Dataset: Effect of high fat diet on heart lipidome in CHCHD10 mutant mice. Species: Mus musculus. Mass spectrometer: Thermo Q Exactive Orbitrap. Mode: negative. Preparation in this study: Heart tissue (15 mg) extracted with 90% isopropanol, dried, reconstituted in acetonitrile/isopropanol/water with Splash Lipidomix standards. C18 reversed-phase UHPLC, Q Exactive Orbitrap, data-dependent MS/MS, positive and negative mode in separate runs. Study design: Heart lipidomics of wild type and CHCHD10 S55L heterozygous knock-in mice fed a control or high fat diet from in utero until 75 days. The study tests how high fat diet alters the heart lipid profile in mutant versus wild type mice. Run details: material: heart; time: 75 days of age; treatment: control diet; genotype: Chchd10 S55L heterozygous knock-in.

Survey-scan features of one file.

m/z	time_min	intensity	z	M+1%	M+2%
616.2845	7.77	1.1e6	1	32	6
565.2876	7.79	1.7e6	1	26	6
327.2332	7.93	9.4e5	1	24	-
303.2334	8.38	7.5e5	1	22	2
464.3151	8.48	2.3e6	1	27	4
923.5074	9.18	1.3e6	1	51	16
465.3046	9.27	4.9e6	1	31	4
923.5081	9.77	6.5e5	1	50	14
925.5233	10.47	8.1e5	1	49	16
817.5044	11.41	6.5e5	1	51	15
923.5077	11.43	1.5e6	1	52	17
854.4994	11.92	1.1e6	1	53	18
604.4627	11.96	7.3e5	1	39	8
769.5038	12.25	1.9e6	1	48	13
830.4995	12.50	1.7e6	1	51	15
881.5203	12.68	5.9e5	1	53	17
819.5198	13.03	1.0e6	1	52	15
925.5233	13.11	6.5e5	1	50	18
745.5040	13.46	6.5e5	1	42	11
898.5617	13.62	1.4e6	1	56	18
848.5458	13.70	8.2e5	1	54	-
881.5199	13.72	1.1e6	1	65	-
769.5035	13.72	1.0e6	1	47	-
907.5357	13.90	5.8e5	1	51	18
771.5186	13.96	8.4e6	1	47	12
839.5062	13.96	1.0e6	1	47	11
806.4982	14.06	1.7e6	1	49	-
745.5504	14.14	1.4e6	1	47	14
1010.5352	14.18	7.1e5	1	59	25
874.5603	14.20	2.4e7	1	54	16
942.5475	14.20	2.7e6	1	55	18
891.5504	14.20	1.5e6	1	54	17
864.5321	14.20	7.9e5	1	56	42
832.5138	14.23	1.8e6	-	-	-
857.5186	14.35	2.3e7	1	51	16
925.5062	14.35	1.8e6	1	53	17
824.5450	14.35	1.2e6	1	50	-
942.4953	14.37	6.4e5	1	46	18
810.5083	14.41	9.5e5	1	52	14
883.5343	14.51	2.4e7	1	52	16
951.5219	14.51	1.9e6	1	53	18
821.5344	14.51	9.1e5	1	48	12
968.5118	14.51	6.0e5	1	57	17
760.4925	14.55	2.4e6	1	47	16
774.5293	14.58	1.4e6	1	42	12
782.4982	14.74	8.4e5	1	49	13
833.5190	14.76	5.3e6	1	49	15
900.5764	14.78	5.7e5	1	52	17
800.5450	14.82	3.2e6	1	48	13
850.5605	14.86	2.1e7	1	53	16
918.5477	14.86	2.2e6	1	56	18
867.5503	14.86	1.2e6	1	41	12
840.5320	14.86	6.9e5	1	51	36
986.5351	14.86	6.1e5	1	53	23
808.5137	14.88	1.4e6	1	44	-
927.5222	14.90	5.8e5	1	54	-
859.5339	14.92	6.8e6	1	51	15
876.5757	14.99	7.5e5	1	55	20
824.5451	15.03	1.8e6	1	56	-
786.5080	15.05	1.3e7	1	50	13
854.4955	15.05	1.5e6	1	52	17
758.4979	15.13	1.3e6	1	44	-
733.5506	15.13	1.1e6	1	46	13
736.4924	15.23	2.1e6	1	43	13
894.5478	15.31	3.2e6	1	52	-
816.5323	15.31	9.6e5	-	-	-
962.5350	15.31	7.1e5	1	53	-
826.5607	15.33	3.8e7	1	51	59
843.5502	15.33	1.6e6	1	50	17
896.5514	15.36	1.3e6	1	44	-
859.5340	15.38	4.3e6	1	54	16
745.5027	15.46	7.6e6	1	46	-
813.4908	15.46	6.4e5	1	55	17
885.5501	15.52	3.5e6	1	50	15
763.5610	15.52	8.2e5	1	42	11
871.5344	15.60	3.1e6	1	51	14
771.5182	15.60	1.8e6	1	51	-
1179.7370	15.66	2.2e6	1	66	28
712.4925	15.70	1.6e6	1	44	11
753.5417	15.72	1.2e7	1	43	11
762.5079	15.73	6.3e6	1	49	12
752.5357	15.73	7.6e5	-	-	-
830.4962	15.73	7.4e5	1	63	18
773.5336	15.77	1.3e7	1	47	12
841.5220	15.77	7.4e5	-	-	-
736.4927	15.89	1.2e6	1	42	-
1205.7524	15.91	8.6e5	1	67	26
920.5565	15.91	8.3e5	1	34	-
850.5604	15.99	9.8e7	1	53	17
918.5478	15.99	3.8e6	1	56	-
840.5321	15.99	1.6e6	1	53	40
790.5365	15.99	9.6e5	1	39	23
867.5502	16.01	2.0e6	1	56	-
1546.1065	16.01	6.7e5	1	100	53
740.5463	16.02	2.2e7	1	42	11
739.5406	16.04	1.4e6	-	-	-
808.5353	16.04	5.8e5	1	45	-
876.5759	16.10	1.2e7	1	55	17
909.5499	16.12	1.3e7	1	57	20
859.5339	16.12	4.4e6	1	51	13
944.5629	16.14	7.1e5	1	68	-
738.5081	16.16	8.1e6	1	46	11
806.4958	16.16	6.8e5	1	42	-
770.5130	16.22	8.6e6	1	50	14
885.5498	16.22	6.6e6	1	49	15
712.4925	16.24	7.7e5	1	41	10
838.5007	16.24	6.8e5	1	53	-
750.5289	16.31	3.7e6	1	43	14
747.5660	16.35	4.6e7	1	45	11
815.5537	16.35	3.2e6	1	49	11
764.5557	16.35	1.9e6	1	45	12
687.5401	16.35	1.1e6	1	42	-
737.5373	16.35	1.1e6	1	43	-
1450.1321	16.35	7.2e5	1	94	51
1537.0954	16.41	1.7e6	1	96	38
856.5107	16.43	2.7e6	1	57	17
834.5291	16.47	9.4e7	1	56	18
873.5495	16.49	7.7e5	1	43	-
782.6379	16.51	1.2e7	1	47	13
776.5448	16.51	9.5e6	1	46	12
894.5471	16.53	2.5e6	1	51	16
843.5491	16.53	1.2e6	1	51	-
766.5384	16.55	9.6e5	-	-	-
848.5431	16.55	6.9e5	1	57	-
826.6427	16.55	6.9e5	-	-	-
816.5318	16.56	1.2e6	1	50	48
826.5607	16.58	1.2e8	1	51	14
767.5427	16.62	6.5e5	-	-	-
886.6250	16.64	6.7e5	-	-	-
773.5815	16.66	2.5e6	1	45	14
221.3900	16.66	1.0e6	-	-	-
885.5497	16.68	3.2e8	1	52	16
852.5760	16.68	2.6e7	1	54	17
953.5367	16.70	2.7e6	1	67	24
1544.0700	16.72	5.9e5	1	117	-
762.5078	16.74	1.2e8	1	48	13
1570.0821	16.74	8.6e5	1	66	-
1526.0213	16.76	1.6e6	1	96	43
911.5653	16.77	2.9e6	1	57	19
830.4962	16.77	2.1e6	1	43	-
1552.0374	16.81	1.7e6	1	97	52
856.5114	16.83	1.8e6	1	50	21
788.5238	16.85	9.8e7	1	49	14
746.5132	16.85	1.7e6	-	-	-
1520.0698	16.85	1.5e6	1	88	52
1578.0525	16.85	1.0e6	1	104	62
760.5142	16.85	1.0e6	1	38	-
1546.0845	16.89	3.5e6	1	113	48
834.5652	16.91	1.8e7	1	49	14
870.5479	16.91	3.0e6	1	53	21
792.5322	16.91	2.3e6	1	48	50
1592.1257	16.91	6.3e5	1	112	-
802.5607	16.93	2.4e8	1	49	13
1560.1213	16.93	6.5e6	1	89	49
742.5384	16.93	2.6e6	1	46	-
819.5512	16.93	1.9e6	-	-	-
721.5033	16.93	1.1e6	1	50	-
200.6424	16.93	7.6e5	-	-	-
720.4978	16.93	5.9e5	-	-	-
1568.0905	16.98	7.1e5	1	98	-
861.5496	17.00	4.0e7	1	48	14
810.5290	17.00	2.1e7	1	48	13
1586.1362	17.00	3.9e6	1	91	51
1505.0788	17.00	1.4e6	1	100	34
747.5183	17.02	6.3e7	1	46	13
820.5523	17.02	9.0e5	1	35	-
828.5762	17.04	1.3e8	1	50	14
860.5807	17.04	1.8e6	-	-	-
818.5477	17.04	1.4e6	-	-	-
768.5548	17.04	1.1e6	1	48	31
836.5427	17.08	3.9e6	1	54	17
1531.0940	17.08	1.1e6	1	93	51
896.5636	17.10	2.8e6	1	50	13
865.5807	17.10	7.1e5	-	-	-
815.5054	17.10	6.7e5	1	46	-
814.5389	17.12	1.4e6	1	51	15
873.5497	17.12	1.0e6	1	51	15
824.5443	17.12	6.2e5	1	56	-
845.5663	17.14	1.3e6	1	49	11
797.5343	17.18	1.6e6	1	43	11
749.5808	17.20	3.1e6	1	45	11
806.4957	17.23	2.8e6	1	48	18
688.4925	17.23	2.0e6	1	45	10
1522.0844	17.23	9.3e5	1	89	46
818.5356	17.23	6.7e5	-	-	-
722.5137	17.23	6.7e5	1	39	-
738.5084	17.25	9.4e7	1	45	12
836.5808	17.25	1.1e7	1	49	16
879.5954	17.25	1.4e6	-	-	-
1478.0221	17.25	1.4e6	1	101	54
786.5291	17.29	1.7e7	1	47	-
1504.0374	17.31	1.3e6	1	105	45
744.5633	17.33	5.8e5	1	57	20
852.5760	17.35	2.0e7	1	56	-
862.5970	17.35	2.8e6	1	58	13
832.5113	17.35	2.1e6	1	53	-
1572.0998	17.35	7.7e5	1	85	52
776.5211	17.35	6.8e5	1	59	24
920.5639	17.35	5.7e5	1	50	-
764.5236	17.37	1.0e8	1	48	13
878.5920	17.37	2.7e6	-	-	-
1530.0519	17.37	1.4e6	1	85	45
1548.0985	17.37	1.2e6	1	89	45
911.5655	17.39	7.4e6	1	61	19
796.5983	17.39	9.0e5	-	-	-
797.6044	17.41	1.5e7	1	41	13
831.5858	17.41	1.3e6	1	14	-
791.5392	17.41	1.3e6	1	33	-
848.5443	17.41	1.1e6	1	79	-
887.5655	17.43	8.7e7	1	54	16
761.5822	17.43	1.3e6	1	50	16
810.5654	17.46	1.2e7	1	52	14
955.5531	17.46	1.4e6	1	53	22
854.5899	17.48	8.4e6	1	51	15
1223.7628	17.48	1.4e6	1	74	28
790.5661	17.48	6.4e5	-	-	-
1207.7682	17.52	6.1e6	1	70	31
840.5761	17.54	5.0e6	1	52	13
816.5769	17.54	1.3e6	1	55	-
899.5654	17.56	2.5e6	1	58	16
782.4955	17.58	2.1e6	1	51	15
714.5082	17.60	8.5e7	1	45	11
1430.0227	17.60	1.1e6	1	98	46
866.5928	17.60	5.8e5	1	56	19
1462.0277	17.62	3.6e6	1	100	46
1259.7984	17.62	6.1e5	1	75	37
746.5133	17.66	2.1e8	1	48	13
1494.0326	17.66	5.6e6	1	94	46
814.5009	17.66	3.5e6	1	50	13
580.4947	17.66	2.1e6	1	38	10
597.4848	17.66	9.3e5	1	41	-
1456.0384	17.66	9.2e5	1	74	45
836.5448	17.67	1.9e7	1	50	16
776.5225	17.67	6.8e6	1	50	13
1488.0428	17.67	3.6e6	1	106	46
809.5110	17.67	1.1e6	-	-	-
1482.0526	17.67	6.4e5	1	90	37
740.5243	17.69	6.6e7	1	46	12
1233.7831	17.71	1.1e6	1	81	36
746.5682	17.71	6.5e5	-	-	-
812.5448	17.75	8.2e6	1	49	14
1520.0480	17.75	2.9e6	1	111	51
1514.0568	17.75	1.6e6	1	87	39
918.5868	17.75	1.4e6	1	64	22
808.5112	17.75	1.3e6	-	-	-
772.5287	17.77	1.1e8	1	49	13
1546.0617	17.77	1.8e6	1	85	40
812.5817	17.79	5.4e6	1	47	13
840.5163	17.79	2.4e6	1	53	16
786.5654	17.83	3.7e6	1	55	-
816.5767	17.85	1.1e7	1	50	16
838.5967	17.85	5.1e6	1	53	12
842.5916	17.85	1.6e6	1	49	12
761.5338	17.85	1.5e6	1	46	-
913.5812	17.87	1.1e7	1	57	19
854.5921	17.87	1.1e7	1	54	16
947.5825	17.89	1.9e6	-	-	-
895.5814	17.89	1.6e6	1	62	-
904.6075	17.89	1.2e6	1	58	14
799.5491	17.90	6.0e5	1	49	-
878.5923	17.94	1.8e8	1	55	17
946.5792	17.94	3.4e6	-	-	-
868.5640	17.94	2.2e6	1	50	36
1582.1187	17.94	9.3e5	1	84	49
819.5750	17.94	7.5e5	-	-	-
887.5651	17.96	7.2e7	1	53	17
948.5858	17.96	6.2e5	1	27	-
764.5237	17.98	3.3e7	1	46	-
922.5806	17.98	1.4e6	1	51	17
1598.1155	17.98	7.5e5	1	122	-
832.5131	17.98	6.5e5	1	52	-
774.5440	18.00	1.1e7	1	50	15
955.5527	18.00	8.5e5	-	-	-
1543.1460	18.00	6.9e5	1	91	48
709.5521	18.02	2.2e7	1	40	10
790.5392	18.04	2.3e7	1	50	14
708.5461	18.04	1.5e6	-	-	-
858.5279	18.08	6.6e5	1	61	-
766.5363	18.10	6.9e6	1	45	13
836.5816	18.12	3.6e6	1	52	-
788.5811	18.12	1.9e6	1	51	7
814.5962	18.12	9.0e5	1	50	-
752.5235	18.13	6.8e6	1	47	13
790.5013	18.13	2.1e6	1	41	10
722.5135	18.15	7.1e7	1	46	12
1446.0334	18.15	8.6e5	1	88	41
838.5601	18.17	1.3e7	1	49	16
1456.0743	18.17	1.6e6	1	94	47
894.5866	18.17	1.1e6	-	-	-
718.5381	18.17	1.0e6	-	-	-
1472.0476	18.17	7.3e5	1	97	39
778.5608	18.19	8.5e7	1	46	13
846.5476	18.19	1.9e6	1	46	15
1512.1203	18.19	1.1e6	1	94	54
768.5314	18.19	9.7e5	1	54	37
816.5190	18.19	8.0e5	1	52	20
748.5288	18.21	4.7e7	1	47	12
1482.0900	18.21	1.9e6	1	108	56
760.5289	18.21	1.4e6	1	51	-
862.5603	18.21	9.5e5	-	-	-
863.5653	18.25	2.1e7	1	47	14
592.5288	18.25	5.4e6	1	39	9
1538.1359	18.25	3.5e6	1	88	45
1508.1058	18.25	2.1e6	1	86	33
643.5262	18.25	1.5e6	1	45	-
842.5932	18.25	1.1e6	1	60	-
1253.0516	18.25	6.6e5	1	73	43
872.5625	18.27	3.3e6	1	47	16
565.5098	18.27	3.1e6	1	42	32
794.5457	18.27	2.6e6	1	61	49
1221.7840	18.27	1.1e6	1	51	27
201.1466	18.27	6.5e5	-	-	-
715.5746	18.27	5.8e5	1	43	-
804.5765	18.29	2.5e8	1	49	13
775.5976	18.29	2.2e7	1	47	12
1564.1527	18.29	5.9e6	1	95	47
744.5538	18.29	2.4e6	1	59	12
821.5663	18.29	1.9e6	1	55	15
1279.0692	18.29	1.3e6	1	60	33
1535.1815	18.29	8.5e5	1	129	57
575.5385	18.31	5.4e7	1	38	8
574.5324	18.31	3.5e6	-	-	-
529.5321	18.31	1.7e6	1	47	-
1588.1483	18.31	6.1e5	1	115	-
1558.1207	18.31	6.1e5	1	88	55
1586.1959	18.31	6.0e5	1	64	-
1590.1662	18.33	1.5e6	1	69	44
804.6394	18.33	1.1e6	1	42	-
553.4950	18.33	7.7e5	1	52	-
854.5919	18.36	2.8e8	1	54	15
844.5635	18.36	2.6e6	1	58	-
213.6506	18.36	6.8e5	-	-	-
1585.1934	18.36	5.9e5	-	-	-
922.5796	18.38	3.2e6	1	51	18
794.5738	18.38	1.6e6	1	54	24
838.5978	18.40	1.7e6	1	51	16
880.6071	18.42	1.2e7	1	63	18
871.5823	18.42	1.9e6	1	28	-
864.6107	18.42	6.4e5	-	-	-
592.5287	18.44	4.8e6	1	36	7
728.5243	18.44	3.6e6	1	50	14
1550.1152	18.44	2.9e6	1	79	45
1321.0789	18.44	1.8e6	1	77	37
816.5547	18.46	4.0e6	1	52	16
890.5846	18.46	1.5e6	1	27	-
870.5849	18.46	9.2e5	-	-	-
767.5436	18.48	3.3e6	1	26	-
1582.0848	18.50	1.5e7	1	96	54
801.6127	18.50	5.6e6	1	45	15
1547.1506	18.50	5.7e5	1	85	-
790.5398	18.52	4.6e8	1	50	15
698.5132	18.52	9.3e6	1	44	11
858.5264	18.52	5.4e6	1	44	13
750.5445	18.52	5.2e6	1	48	12
760.5293	18.52	3.5e6	1	50	22
777.5634	18.52	1.1e6	-	-	-
853.5353	18.52	8.8e5	-	-	-
1490.0617	18.52	7.3e5	1	91	64
791.1230	18.52	5.7e5	1	53	-
1580.0862	18.54	6.4e5	1	86	-
788.5455	18.55	1.6e7	1	46	-
724.5293	18.55	7.0e6	1	49	-
889.5816	18.55	2.6e6	-	-	-
776.5558	18.57	2.6e6	-	-	-
1576.1320	18.59	1.0e7	1	104	57
770.5695	18.63	4.9e6	1	42	16
862.5940	18.63	9.3e5	1	62	-
830.5925	18.65	5.2e8	1	50	14
820.5639	18.65	4.6e6	1	55	41
207.9012	18.65	6.1e5	-	-	-
847.5813	18.67	3.0e6	1	54	17
207.6505	18.67	1.3e6	-	-	-
736.5320	18.67	5.8e5	1	47	-
892.6097	18.69	1.0e6	1	68	26
898.5797	18.71	6.2e6	1	50	-
1534.1212	18.73	1.9e6	1	100	58
778.5377	18.75	1.3e6	1	55	-
748.5290	18.77	3.8e7	1	49	13
690.5082	18.77	2.0e6	1	45	8
726.5446	18.77	1.3e6	1	37	-
800.5598	18.77	5.8e5	-	-	-
774.5444	18.78	1.1e7	1	60	-
1261.8151	18.78	2.7e6	1	72	33
1502.1162	18.78	1.4e6	1	94	46
816.5178	18.78	7.7e5	1	47	-
868.6067	18.78	7.0e5	1	54	-
754.5414	18.80	5.7e5	1	46	-
906.6231	18.82	2.4e6	1	53	-
716.5240	18.84	4.3e7	1	44	11
1251.7947	18.84	1.1e6	1	83	36
784.5114	18.84	8.0e5	1	58	-
1516.0743	18.84	5.9e5	1	88	71
829.5351	18.86	9.2e5	1	36	-
834.5274	18.88	5.2e6	1	48	17
1484.0696	18.88	3.1e6	1	92	50
1552.1320	18.88	2.7e6	1	101	-
840.6116	18.88	1.7e6	1	49	16
1558.0822	18.88	9.9e5	1	76	-
864.6125	18.88	8.3e5	1	44	-
1556.0644	18.88	7.1e5	1	88	-
